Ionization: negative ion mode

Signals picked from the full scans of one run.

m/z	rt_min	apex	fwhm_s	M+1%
903.094	5.20	4.3e1	6	-
775.219	5.22	3.4e2	6	43
551.157	5.22	9.8e1	6	-
304.776	5.22	7.4e1	94	-
305.775	5.22	6.1e1	27	-
462.072	5.24	3.1e3	5	-
463.081	5.25	1.3e3	4	-
464.075	5.25	1.2e3	4	-
478.072	5.25	6.9e2	5	22
564.001	5.25	1.8e2	4	-
665.917	5.25	1.3e2	4	-
965.245	5.31	7.4e1	7	-
951.288	5.32	2.2e2	5	-
713.204	5.32	1.1e2	4	-
997.292	5.34	1.7e2	5	39
643.034	5.34	1.2e2	5	-
640.041	5.34	9.2e1	6	-
307.780	5.34	4.6e1	8	-
498.144	5.36	1.3e3	4	31
644.031	5.36	1.9e2	4	-
642.033	5.36	1.3e2	5	-
705.981	5.36	5.9e1	4	-
544.147	5.36	5.4e1	4	-
699.241	5.37	1.7e2	4	-
713.222	5.39	5.7e2	8	47
487.147	5.41	3.4e2	5	32
725.185	5.42	3.4e2	5	-
781.093	5.42	6.6e1	4	-
533.147	5.44	1.2e2	5	-
715.223	5.44	8.4e1	8	-
859.112	5.44	5.3e1	7	-
801.160	5.46	4.6e1	7	-
770.141	5.46	4.2e1	7	-
302.778	5.48	6.2e1	42	-
302.774	5.49	6.5e1	12	-
158.886	5.54	9.4e1	501	-
952.285	5.54	5.0e1	5	-
306.773	5.56	6.1e1	36	-
305.776	5.56	5.4e1	15	-
487.146	5.58	3.1e2	5	-
633.053	5.58	5.2e1	5	-
751.268	5.60	5.4e1	7	-
775.220	5.61	1.6e2	8	32
304.774	5.61	6.4e1	16	-
451.054	5.63	2.0e2	4	-
589.135	5.63	1.1e2	4	-
551.159	5.63	8.2e1	6	-
713.209	5.65	1.3e2	10	-
540.153	5.68	6.7e2	4	23
492.087	5.70	6.4e2	4	18
508.081	5.70	2.9e2	5	29
306.777	5.73	6.0e1	23	-
240.853	5.73	4.3e1	9	-
303.772	5.78	4.3e1	17	-
307.773	5.80	4.4e1	16	-
302.774	5.90	6.3e1	38	-
537.142	5.92	1.0e2	4	-
305.771	5.92	5.3e1	9	-
679.930	5.97	2.9e2	6	32
692.936	5.97	6.2e1	4	-
478.090	5.99	3.9e3	6	-
476.436	5.99	1.8e3	4	-
1009.115	5.99	1.5e3	4	41
492.090	5.99	9.5e2	7	22
532.014	5.99	7.1e2	6	21
1489.216	5.99	4.6e2	4	82
953.195	5.99	4.6e2	4	-
480.098	5.99	4.3e2	4	-
601.973	5.99	3.9e2	4	-
600.975	5.99	3.6e2	4	-
602.974	5.99	2.9e2	4	-
605.977	5.99	2.9e2	5	-
571.017	5.99	2.7e2	4	-
556.053	5.99	2.5e2	4	-
975.184	5.99	2.5e2	4	-
597.972	5.99	2.3e2	6	24
477.657	5.99	1.8e2	4	-
677.904	5.99	1.4e2	6	-
579.024	5.99	1.2e2	4	-
399.990	5.99	1.1e2	6	-
1111.044	5.99	1.0e2	4	-
701.952	5.99	9.6e1	4	55
1059.103	5.99	7.9e1	3	-
573.019	5.99	7.8e1	5	-
676.903	5.99	7.4e1	5	-
722.918	5.99	6.1e1	6	-
619.973	5.99	5.4e1	5	-
723.903	5.99	5.2e1	8	-
825.823	5.99	5.0e1	5	-
960.196	5.99	4.4e1	4	-
536.011	6.00	1.3e2	6	-
158.885	6.07	8.0e1	12	-
304.778	6.11	7.0e1	18	-
980.278	6.12	4.4e1	5	-
815.145	6.14	6.7e1	10	-
533.142	6.14	5.4e1	7	-
891.164	6.16	2.7e2	8	51
990.053	6.16	1.5e2	8	-
989.047	6.16	1.3e2	6	-
521.150	6.16	1.2e2	10	-
914.120	6.16	9.8e1	8	-
916.116	6.16	9.6e1	6	-
461.133	6.16	7.5e1	7	-
873.197	6.16	7.1e1	6	-
1138.971	6.16	5.8e1	7	-
927.129	6.16	5.5e1	5	-
1137.958	6.16	4.4e1	6	-
1041.074	6.16	4.2e1	4	-
1054.015	6.16	4.2e1	6	-
551.156	6.17	2.9e3	7	33
845.153	6.17	1.1e3	7	47
935.125	6.17	5.1e2	6	39
389.110	6.17	4.9e2	6	26
491.138	6.17	3.9e2	7	-
933.124	6.17	3.6e2	7	88
993.067	6.17	3.6e2	7	41
932.124	6.17	3.3e2	6	-
1579.489	6.17	2.8e2	6	105
884.153	6.17	2.7e2	7	61
929.122	6.17	2.2e2	6	57
991.053	6.17	2.1e2	7	66
431.121	6.17	2.0e2	8	-
851.191	6.17	2.0e2	7	61
825.214	6.17	1.6e2	6	44
888.152	6.17	1.5e2	6	86
917.115	6.17	1.4e2	7	49
997.085	6.17	1.2e2	7	-
988.051	6.17	1.0e2	6	-
843.158	6.17	9.3e1	7	-
985.048	6.17	9.3e1	6	58
1059.005	6.17	8.6e1	6	92
1004.086	6.17	7.9e1	6	-
1057.001	6.17	7.8e1	7	-
1063.007	6.17	7.5e1	7	-
1636.423	6.17	7.3e1	4	82
1635.399	6.17	7.2e1	4	-
953.126	6.17	6.4e1	4	-
1015.092	6.17	5.8e1	5	77
1097.002	6.17	5.5e1	6	-
883.124	6.17	5.3e1	5	-
1039.069	6.17	5.2e1	5	-
789.236	6.19	3.0e3	9	58
759.225	6.19	1.7e2	9	51
1006.082	6.19	4.9e1	6	-
1142.983	6.21	4.3e1	6	-
307.773	6.24	4.4e1	6	-
306.775	6.28	6.3e1	30	-
305.776	6.28	5.5e1	23	-
302.779	6.29	5.9e1	12	-
300.778	6.29	4.3e1	26	-
304.774	6.31	7.2e1	28	-
307.769	6.34	4.4e1	8	-
552.158	6.36	1.6e2	10	-
551.157	6.39	7.3e2	7	32
845.152	6.39	4.4e2	7	43
389.110	6.39	2.8e2	7	26
162.886	6.39	2.0e2	636	-
491.137	6.39	1.7e2	8	-
790.241	6.39	1.7e2	5	-
935.129	6.39	1.6e2	12	36
993.067	6.39	1.5e2	7	53
933.125	6.39	1.3e2	7	73
431.120	6.39	1.3e2	6	24
932.122	6.39	1.2e2	8	-
884.153	6.39	9.1e1	7	74
931.130	6.39	7.1e1	6	-
893.163	6.39	6.5e1	13	-
989.044	6.39	6.3e1	8	98
825.215	6.39	5.7e1	10	-
990.033	6.39	5.4e1	9	-
987.058	6.39	4.9e1	7	-
815.134	6.39	4.8e1	6	-
930.132	6.39	4.7e1	9	-
461.131	6.39	4.6e1	8	-
889.152	6.39	4.3e1	8	-
891.159	6.41	1.1e2	7	-
235.053	6.41	7.1e1	6	-
991.059	6.43	8.1e1	14	67
493.212	6.48	8.1e1	4	-
789.233	6.53	1.5e3	7	44
759.225	6.58	1.9e2	7	52
444.121	6.72	2.0e2	6	-
506.104	6.72	6.6e1	6	-
789.234	6.73	2.2e2	7	43
551.161	6.73	7.5e1	6	-
845.152	6.73	6.6e1	7	-
306.775	6.75	5.5e1	13	-
389.113	6.75	4.4e1	5	-
300.779	6.82	4.4e1	21	-
479.234	6.85	2.8e2	8	26
579.136	6.87	4.6e1	7	-
161.885	6.94	8.7e1	10	-
160.886	6.99	1.3e2	630	-
156.888	7.01	1.1e2	602	-
304.774	7.04	7.3e1	40	-
306.776	7.04	6.1e1	18	-
305.773	7.06	6.1e1	22	-
306.771	7.11	5.9e1	88	-
146.893	7.14	5.5e1	72	-
303.775	7.14	4.2e1	34	-
308.773	7.16	5.4e1	45	-
307.773	7.18	4.6e1	9	-
521.242	7.24	2.2e2	17	29
242.168	7.35	4.2e1	7	-
565.269	7.36	4.2e1	11	-
302.776	7.40	6.6e1	73	-
636.114	7.41	4.6e1	6	-
493.248	7.43	6.8e1	11	-
305.775	7.45	5.7e1	20	-
458.133	7.48	4.5e1	13	-
300.778	7.52	4.4e1	37	-
308.777	7.69	4.3e1	7	-
164.887	7.75	1.1e2	262	-
308.771	7.75	4.3e1	13	-
306.777	7.82	5.2e1	4	-
304.775	7.87	6.6e1	82	-
435.101	7.87	5.0e1	14	-
308.776	7.87	4.7e1	18	-
305.773	8.03	4.5e1	28	-
302.776	8.20	6.0e1	76	-
308.776	8.28	4.2e1	15	-
240.856	8.37	4.7e1	10	-
146.893	8.72	5.4e1	86	-
144.888	8.84	4.2e1	8	-
308.773	8.98	4.7e1	36	-
305.774	9.10	4.6e1	69	-
304.779	9.17	4.9e1	10	-
306.779	9.17	4.2e1	13	-
304.773	9.37	5.1e1	22	-
200.887	9.39	4.3e1	36	-
146.893	9.56	5.0e1	110	-
302.779	9.59	4.6e1	20	-
304.773	9.68	4.7e1	16	-
144.890	9.97	4.4e1	23	-
302.775	10.36	4.3e1	38	-
144.891	10.39	4.2e1	27	-
202.888	10.48	4.2e1	7	-
202.885	10.58	4.4e1	11	-
159.887	10.90	8.1e1	131	-
164.886	11.31	7.4e1	150	-
161.887	11.63	5.7e1	66	-
200.883	11.65	8.2e1	8	-
265.139	11.68	1.1e2	17	-
115.917	11.87	6.2e1	15	-
202.886	11.97	4.9e1	58	-
100.963	12.26	2.2e2	643	-
161.886	12.60	4.7e1	21	-
161.886	12.91	4.8e1	42	-
202.883	12.92	4.3e1	9	-
485.267	13.01	1.1e2	31	37
309.161	13.28	5.2e1	17	-
200.885	13.66	1.3e2	222	-
164.890	13.69	4.3e1	6	-
655.399	14.54	8.0e1	4	-
353.185	14.68	4.4e1	19	-
180.933	14.88	8.4e1	27	-
160.928	14.91	7.9e1	26	-
158.932	14.91	4.4e1	29	-
198.890	14.96	4.7e1	46	-
240.859	14.96	4.2e1	9	-
178.938	15.00	4.8e1	19	-
238.859	15.13	4.3e1	21	-
156.889	15.19	5.2e1	55	-
162.887	15.20	8.1e1	83	-
160.886	15.20	6.9e1	74	-
158.888	15.20	4.3e1	51	-
240.861	15.30	5.2e1	29	-
161.887	15.30	4.6e1	70	-
117.922	15.46	7.6e1	55	-
159.888	15.46	5.6e1	50	-
240.863	15.49	5.1e1	5	-
164.888	15.51	4.4e1	58	-
116.921	15.53	2.9e2	159	-
240.860	15.56	4.3e1	18	-
925.210	15.59	5.6e1	16	-
355.146	15.75	4.9e1	8	-
713.152	15.85	5.6e1	11	-
925.211	15.88	5.6e1	10	78
240.861	15.93	4.5e1	8	-
134.890	15.98	4.2e1	65	-
713.162	16.00	5.8e1	18	-
925.197	16.02	4.7e1	10	-
162.888	16.12	4.6e1	21	-
113.922	16.14	4.7e1	114	-
115.914	16.36	4.4e2	167	-
201.854	16.36	4.3e1	11	-
713.163	16.39	5.1e1	32	50
199.843	16.43	7.0e1	64	-
134.891	16.43	4.9e1	15	-
117.921	16.53	6.6e1	73	-
200.851	16.58	1.4e2	88	-
100.929	16.60	2.5e2	164	-
101.929	16.60	5.0e1	76	-
293.170	16.84	9.9e1	15	-
293.168	17.01	1.2e2	30	-
452.398	17.02	8.0e1	4	-
182.981	17.04	5.1e1	60	-
925.199	17.06	7.4e1	78	-
199.844	17.06	5.9e1	23	-
101.928	17.06	4.4e1	11	-
805.596	17.19	8.9e1	34	-
926.205	17.23	4.2e1	28	-
759.588	17.26	5.7e1	27	-
219.977	17.26	4.4e1	12	-
278.978	17.33	4.5e1	39	-
200.852	17.46	7.1e1	13	-
713.156	17.53	6.8e1	57	-
926.201	17.57	4.4e1	15	-
485.267	17.57	4.2e1	32	-
169.872	17.65	4.5e1	9	-
520.892	17.69	6.1e1	6	-
248.951	17.70	1.2e2	9	-
316.940	17.70	9.7e1	6	-
588.879	17.70	5.8e1	6	-
158.905	17.72	7.4e1	10	-
452.904	17.72	6.6e1	7	-
384.921	17.72	6.0e1	7	-
160.905	17.74	8.0e1	8	-
384.926	17.74	5.9e1	7	-
180.968	17.74	4.3e1	7	-
112.980	17.75	2.2e2	81	-
805.600	17.77	1.1e2	27	61
420.776	17.82	7.7e1	5	-
122.964	17.86	1.0e2	13	-
340.839	17.91	4.2e1	5	-
638.589	17.92	6.5e1	7	-
424.746	17.92	6.4e1	11	-
523.665	17.92	5.2e1	6	-
632.561	17.92	5.0e1	8	-
352.839	17.94	5.8e1	8	-
217.816	17.94	4.2e1	13	-
710.517	17.96	5.9e1	11	-
716.526	17.96	5.9e1	8	-
565.605	17.96	4.4e1	6	-
218.820	17.96	4.2e1	7	-
404.703	17.97	7.2e1	7	-
298.776	17.97	5.7e1	13	-
505.596	17.97	4.7e1	24	-
143.892	17.97	4.6e1	20	-
434.658	17.97	4.4e1	12	-
546.577	17.97	4.2e1	8	-
301.773	17.99	9.3e1	11	-
146.892	17.99	6.4e1	23	-
550.590	17.99	5.9e1	7	-
662.485	17.99	5.4e1	8	-
780.432	17.99	4.9e1	16	-
745.469	17.99	4.8e1	9	-
296.783	17.99	4.3e1	9	-
158.886	18.01	1.2e2	33	-
450.672	18.01	1.1e2	10	-
360.706	18.01	9.5e1	16	-
300.775	18.01	9.4e1	26	-
451.666	18.01	9.3e1	9	-
521.594	18.01	8.0e1	13	-
445.667	18.01	7.4e1	11	-
190.881	18.01	7.0e1	16	-
595.561	18.01	6.9e1	6	-
588.541	18.01	5.9e1	10	-
407.702	18.01	4.6e1	19	-
400.701	18.01	4.6e1	17	-
356.704	18.01	4.6e1	15	-
784.415	18.01	4.6e1	9	-
514.593	18.01	4.5e1	9	-
187.882	18.01	4.2e1	17	-
361.706	18.03	9.0e1	16	-
301.778	18.03	8.5e1	24	-
591.542	18.03	8.3e1	9	-
596.557	18.03	8.1e1	16	-
359.705	18.03	8.0e1	24	-
589.548	18.03	5.9e1	7	-
661.484	18.03	5.3e1	11	-
406.701	18.03	5.1e1	20	-
443.657	18.03	4.8e1	15	-
734.436	18.03	4.8e1	6	-
453.668	18.04	8.4e1	10	-
299.776	18.04	6.6e1	19	-
402.696	18.04	6.4e1	19	-
357.706	18.04	6.2e1	13	-
552.592	18.04	5.5e1	10	-
506.601	18.04	5.4e1	10	-
513.594	18.04	5.2e1	8	-
567.616	18.04	5.0e1	17	-
512.596	18.04	4.3e1	15	-
546.585	18.04	4.2e1	11	-
305.774	18.06	1.4e2	32	-
449.669	18.06	9.0e1	20	-
362.707	18.06	8.9e1	27	-
364.711	18.06	8.3e1	29	-
519.595	18.06	7.7e1	12	-
358.708	18.06	7.1e1	20	-
520.594	18.06	6.4e1	20	-
357.702	18.06	6.4e1	12	-
598.558	18.06	6.3e1	17	-
566.618	18.06	5.2e1	7	-
544.580	18.06	4.4e1	5	-
144.892	18.06	4.4e1	22	-
304.774	18.08	2.0e2	21	-
302.774	18.08	1.6e2	24	-
306.773	18.08	1.6e2	27	-
448.668	18.08	1.1e2	13	-
